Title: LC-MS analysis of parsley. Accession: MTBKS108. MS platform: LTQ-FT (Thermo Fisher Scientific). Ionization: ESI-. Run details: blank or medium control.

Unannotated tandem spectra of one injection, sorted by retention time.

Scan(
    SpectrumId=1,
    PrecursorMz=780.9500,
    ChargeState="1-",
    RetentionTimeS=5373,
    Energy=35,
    masses=np.array([762.368, 734.438, 647.061, 504.737, 281.055, 760.487, 744.566, 720.924, 736.824, 331.029, 512.830, 667.940, 519.421, 713.069, 581.115, 450.331, 686.563, 753.628]),
    heights=np.array([100, 30, 26, 20, 19, 19, 18, 17, 16, 16, 16, 16, 16, 15, 15, 14, 14, 14])
)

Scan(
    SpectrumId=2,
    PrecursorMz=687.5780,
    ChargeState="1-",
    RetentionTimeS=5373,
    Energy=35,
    masses=np.array([642.287, 642.978, 673.055, 670.171, 597.370, 606.369, 581.087, 477.992, 628.245, 585.324, 632.709, 656.345, 619.775, 343.064, 397.165, 652.390, 643.673, 434.948]),
    heights=np.array([100, 77, 28, 24, 20, 20, 13, 10, 10, 9, 9, 8, 7, 7, 7, 7, 7, 7])
)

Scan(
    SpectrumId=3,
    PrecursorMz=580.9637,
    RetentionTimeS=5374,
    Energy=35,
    masses=np.array([563.633, 562.220, 518.407, 537.193, 519.346, 563.022, 512.733, 281.118, 381.032, 534.240, 169.013, 319.091, 521.555, 522.548, 535.892, 520.585, 269.058, 564.754]),
    heights=np.array([100, 84, 69, 64, 46, 38, 38, 32, 31, 31, 29, 28, 25, 24, 24, 23, 21, 20])
)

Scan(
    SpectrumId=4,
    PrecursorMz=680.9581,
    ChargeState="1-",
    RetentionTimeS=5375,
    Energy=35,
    masses=np.array([662.512, 636.350, 500.967, 281.229, 431.151, 633.967, 419.017, 553.616, 331.118, 635.416, 663.697, 641.833, 477.460, 637.422, 661.039, 493.344, 576.829, 612.936]),
    heights=np.array([100, 90, 86, 85, 70, 65, 58, 57, 56, 54, 53, 50, 46, 45, 37, 35, 34, 32])
)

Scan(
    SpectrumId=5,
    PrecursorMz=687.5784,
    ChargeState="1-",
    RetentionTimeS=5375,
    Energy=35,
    masses=np.array([641.610, 640.998, 669.280, 603.263, 666.894, 385.142, 671.454, 631.396, 455.311, 652.321, 280.990, 670.318, 503.677, 383.346, 573.064, 449.430, 562.013, 373.361]),
    heights=np.array([100, 25, 12, 10, 9, 9, 8, 6, 6, 4, 4, 4, 4, 4, 4, 4, 4, 3])
)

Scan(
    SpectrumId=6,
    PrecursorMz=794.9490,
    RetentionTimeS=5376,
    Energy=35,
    masses=np.array([731.021, 748.371, 776.511, 775.127, 766.683, 735.239, 581.874]),
    heights=np.array([100, 32, 10, 8, 3, 3, 2])
)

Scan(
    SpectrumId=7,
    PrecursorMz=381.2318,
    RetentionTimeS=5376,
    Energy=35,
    masses=np.array([363.150, 337.355, 168.870, 231.122, 335.320, 118.970, 313.222, 336.183, 323.269, 122.957, 321.385, 320.298, 283.198, 329.343, 213.112, 181.115, 309.020, 331.347]),
    heights=np.array([100, 68, 30, 25, 22, 16, 14, 9, 9, 7, 7, 6, 6, 6, 6, 5, 4, 3])
)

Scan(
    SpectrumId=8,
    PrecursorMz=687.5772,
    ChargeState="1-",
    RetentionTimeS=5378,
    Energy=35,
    masses=np.array([641.588, 670.034, 669.158, 547.828, 591.004, 575.815, 624.913, 310.722, 455.939, 439.315, 654.317, 614.424, 564.953, 655.293, 651.978, 640.455, 624.128, 461.334]),
    heights=np.array([100, 7, 6, 4, 3, 3, 3, 3, 3, 3, 3, 3, 3, 3, 2, 2, 2, 2])
)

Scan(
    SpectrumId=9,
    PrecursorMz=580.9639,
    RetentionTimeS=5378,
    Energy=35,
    masses=np.array([563.443, 330.989, 537.555, 281.048, 562.580, 518.597, 544.648, 381.068, 535.371, 342.044, 464.054, 534.620, 572.020, 521.576, 495.385, 501.435, 512.126, 327.210]),
    heights=np.array([100, 44, 40, 39, 37, 36, 31, 29, 27, 26, 24, 23, 21, 20, 20, 18, 16, 15])
)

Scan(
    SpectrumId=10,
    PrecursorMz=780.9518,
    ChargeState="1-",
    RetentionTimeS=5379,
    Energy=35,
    masses=np.array([762.276, 381.087, 648.183, 431.028, 519.288, 330.872, 281.022, 480.950, 243.190, 237.148, 328.028, 632.103, 354.952, 762.950, 763.710, 468.303, 509.128, 663.484]),
    heights=np.array([100, 56, 54, 44, 31, 25, 23, 21, 21, 20, 19, 19, 19, 18, 18, 17, 17, 17])
)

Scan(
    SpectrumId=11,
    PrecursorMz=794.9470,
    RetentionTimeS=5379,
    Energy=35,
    masses=np.array([731.017, 748.675, 774.831, 747.993, 537.486, 522.567]),
    heights=np.array([100, 27, 10, 6, 4, 2])
)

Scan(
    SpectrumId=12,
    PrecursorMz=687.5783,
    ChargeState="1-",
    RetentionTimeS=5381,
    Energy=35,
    masses=np.array([641.777, 641.140, 669.109, 671.346, 643.050, 627.521, 281.237, 618.969, 626.841, 666.842, 449.305, 671.998, 407.257, 637.563, 283.105, 614.249, 629.494]),
    heights=np.array([100, 14, 8, 6, 5, 4, 4, 4, 3, 3, 3, 3, 3, 2, 2, 2, 2])
)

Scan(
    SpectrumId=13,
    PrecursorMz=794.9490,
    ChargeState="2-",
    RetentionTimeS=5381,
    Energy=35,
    masses=np.array([730.960, 748.467, 774.667, 537.491, 539.377, 350.549, 755.222, 464.573]),
    heights=np.array([100, 16, 4, 4, 3, 2, 2, 2])
)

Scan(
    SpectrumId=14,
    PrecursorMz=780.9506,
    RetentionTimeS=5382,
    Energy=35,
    masses=np.array([762.533, 734.486, 269.045, 737.489, 539.535, 531.973, 495.440, 469.243, 564.686, 430.919, 281.114, 331.210, 319.232, 466.289, 219.110, 730.981, 379.673, 714.851]),
    heights=np.array([100, 33, 29, 27, 27, 23, 22, 21, 21, 20, 20, 19, 15, 15, 14, 12, 11, 11])
)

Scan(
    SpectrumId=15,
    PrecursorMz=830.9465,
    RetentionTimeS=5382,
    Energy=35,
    masses=np.array([391.398, 553.329, 813.316, 769.841, 255.163, 810.882, 682.643, 561.312, 631.237, 770.823, 571.182, 240.946, 256.128, 785.541, 481.037, 773.387, 676.478, 727.231]),
    heights=np.array([100, 76, 54, 49, 41, 38, 38, 38, 37, 30, 29, 28, 26, 24, 22, 22, 20, 17])
)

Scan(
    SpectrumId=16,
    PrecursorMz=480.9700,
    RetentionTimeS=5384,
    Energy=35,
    masses=np.array([463.387, 280.945, 437.519, 419.384, 423.272, 464.289, 434.990, 377.293, 169.020, 461.053, 435.661, 462.398, 330.682, 445.412, 413.126, 349.426, 258.794, 393.192]),
    heights=np.array([100, 61, 45, 42, 41, 33, 29, 19, 19, 18, 17, 17, 16, 13, 13, 12, 12, 11])
)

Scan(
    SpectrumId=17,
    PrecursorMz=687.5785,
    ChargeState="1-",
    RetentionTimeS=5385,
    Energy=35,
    masses=np.array([642.682, 670.289, 672.220, 645.000, 669.498, 581.206, 616.346, 623.916, 629.880, 644.112, 628.348, 447.280, 661.267, 683.195, 641.202, 526.316, 279.267, 663.733]),
    heights=np.array([100, 10, 8, 7, 7, 6, 4, 4, 3, 3, 3, 3, 3, 3, 3, 3, 3, 3])
)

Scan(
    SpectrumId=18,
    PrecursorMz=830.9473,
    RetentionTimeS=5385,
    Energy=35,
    masses=np.array([770.520, 577.506, 812.761, 380.927, 391.285, 786.592, 641.369, 319.087, 657.613, 787.482, 795.232, 430.904, 277.170, 315.142, 331.172, 688.924, 814.153, 802.553]),
    heights=np.array([100, 79, 71, 59, 57, 47, 43, 43, 34, 30, 29, 28, 27, 27, 27, 27, 23, 22])
)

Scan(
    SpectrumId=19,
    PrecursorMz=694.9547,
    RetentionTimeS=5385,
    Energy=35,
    masses=np.array([630.971, 676.602, 265.276, 525.172, 674.911, 677.992, 651.380, 391.312]),
    heights=np.array([100, 4, 4, 3, 3, 2, 2, 2])
)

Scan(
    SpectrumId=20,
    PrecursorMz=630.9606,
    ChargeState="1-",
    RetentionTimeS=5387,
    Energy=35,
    masses=np.array([381.192, 613.273, 281.129, 331.106, 611.136, 584.081, 587.629, 560.925, 570.790, 330.374, 219.000, 586.621, 584.919, 319.132, 585.653, 533.312, 594.449, 359.149]),
    heights=np.array([100, 69, 65, 37, 31, 26, 25, 22, 21, 18, 17, 17, 17, 16, 16, 15, 13, 12])
)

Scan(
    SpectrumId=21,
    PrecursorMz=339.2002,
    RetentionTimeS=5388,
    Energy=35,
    masses=np.array([183.008, 321.375, 184.041, 323.309, 275.229, 271.326, 197.077, 170.076, 198.103, 279.296, 240.184, 293.092, 294.733, 311.108, 319.105, 281.332, 253.164, 303.275]),
    heights=np.array([100, 66, 11, 9, 9, 8, 8, 7, 7, 7, 6, 5, 5, 5, 4, 4, 4, 4])
)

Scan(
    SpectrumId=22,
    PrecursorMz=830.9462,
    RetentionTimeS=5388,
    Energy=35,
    masses=np.array([553.463, 813.699, 593.402, 281.071, 770.097, 481.333, 531.352, 240.850, 534.462, 811.885, 810.939, 792.573, 816.197, 296.882, 770.805, 637.847, 401.191, 453.960]),
    heights=np.array([100, 51, 49, 43, 38, 35, 34, 34, 32, 31, 23, 22, 17, 16, 15, 15, 14, 14])
)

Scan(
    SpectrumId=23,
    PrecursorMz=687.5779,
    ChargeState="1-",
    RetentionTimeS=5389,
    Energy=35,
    masses=np.array([642.560, 669.975, 644.404, 580.935, 611.015, 669.080, 658.923, 391.429, 574.121, 620.233, 654.386, 587.741, 648.113, 431.328, 566.608, 466.533, 651.835, 434.034]),
    heights=np.array([100, 9, 8, 8, 7, 7, 6, 5, 5, 5, 5, 4, 4, 3, 3, 3, 3, 3])
)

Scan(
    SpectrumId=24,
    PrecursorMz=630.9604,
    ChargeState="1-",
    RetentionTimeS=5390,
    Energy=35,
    masses=np.array([281.119, 331.072, 585.012, 613.473, 481.011, 368.888, 443.087, 430.917, 319.102, 381.018, 279.335, 434.305, 452.363, 612.393, 513.268, 497.498, 601.237, 587.257]),
    heights=np.array([100, 70, 50, 45, 33, 33, 32, 31, 31, 30, 29, 29, 28, 25, 22, 21, 20, 19])
)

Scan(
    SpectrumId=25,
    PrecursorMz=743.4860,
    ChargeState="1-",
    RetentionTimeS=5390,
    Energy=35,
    masses=np.array([680.949, 508.299, 509.369, 507.348, 725.243, 279.306, 727.539, 281.311, 280.319, 255.313, 277.314, 415.480, 417.659]),
    heights=np.array([100, 37, 31, 15, 8, 4, 4, 3, 3, 3, 2, 2, 2])
)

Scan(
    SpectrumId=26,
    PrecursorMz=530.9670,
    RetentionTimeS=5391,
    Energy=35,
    masses=np.array([330.888, 512.469, 280.974, 487.109, 462.481, 513.402, 495.307, 283.192, 381.274, 271.956, 463.495, 510.881, 250.858, 487.734, 473.393, 299.337, 468.110, 214.157]),
    heights=np.array([100, 86, 55, 31, 31, 27, 22, 20, 19, 17, 14, 14, 13, 12, 12, 11, 10, 10])
)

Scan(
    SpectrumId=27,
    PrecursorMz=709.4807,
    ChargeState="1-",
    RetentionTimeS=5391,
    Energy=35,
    masses=np.array([280.294, 693.185, 281.299, 667.409, 554.988, 447.402, 507.150, 677.485, 448.363, 473.451, 683.241, 621.440, 515.933, 691.077, 647.557, 457.492, 589.014, 707.274]),
    heights=np.array([100, 40, 22, 18, 16, 16, 14, 9, 9, 8, 8, 8, 7, 7, 7, 7, 6, 6])
)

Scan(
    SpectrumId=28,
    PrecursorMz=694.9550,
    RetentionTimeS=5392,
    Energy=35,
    masses=np.array([631.016, 650.725, 676.790, 677.536, 648.577, 379.038, 636.376, 445.127, 675.089, 278.953]),
    heights=np.array([100, 10, 6, 5, 3, 3, 3, 2, 2, 2])
)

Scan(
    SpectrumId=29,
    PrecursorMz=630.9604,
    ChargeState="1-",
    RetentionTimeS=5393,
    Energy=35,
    masses=np.array([585.503, 331.117, 281.169, 612.372, 381.127, 481.110, 584.055, 471.303, 587.227, 431.069, 586.377, 573.014, 613.318, 351.229, 599.612, 281.911, 591.108, 610.673]),
    heights=np.array([100, 88, 70, 58, 54, 42, 35, 30, 27, 27, 23, 23, 21, 19, 17, 16, 15, 14])
)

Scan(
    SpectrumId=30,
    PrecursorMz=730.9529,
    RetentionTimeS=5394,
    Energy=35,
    masses=np.array([331.135, 530.919, 713.552, 281.073, 667.618, 381.154, 662.291, 269.187, 319.122, 478.068, 687.311, 715.674, 449.546, 533.711, 495.019, 710.829, 685.550, 635.479]),
    heights=np.array([100, 68, 58, 45, 39, 36, 34, 33, 31, 30, 30, 28, 24, 21, 19, 17, 17, 16])
)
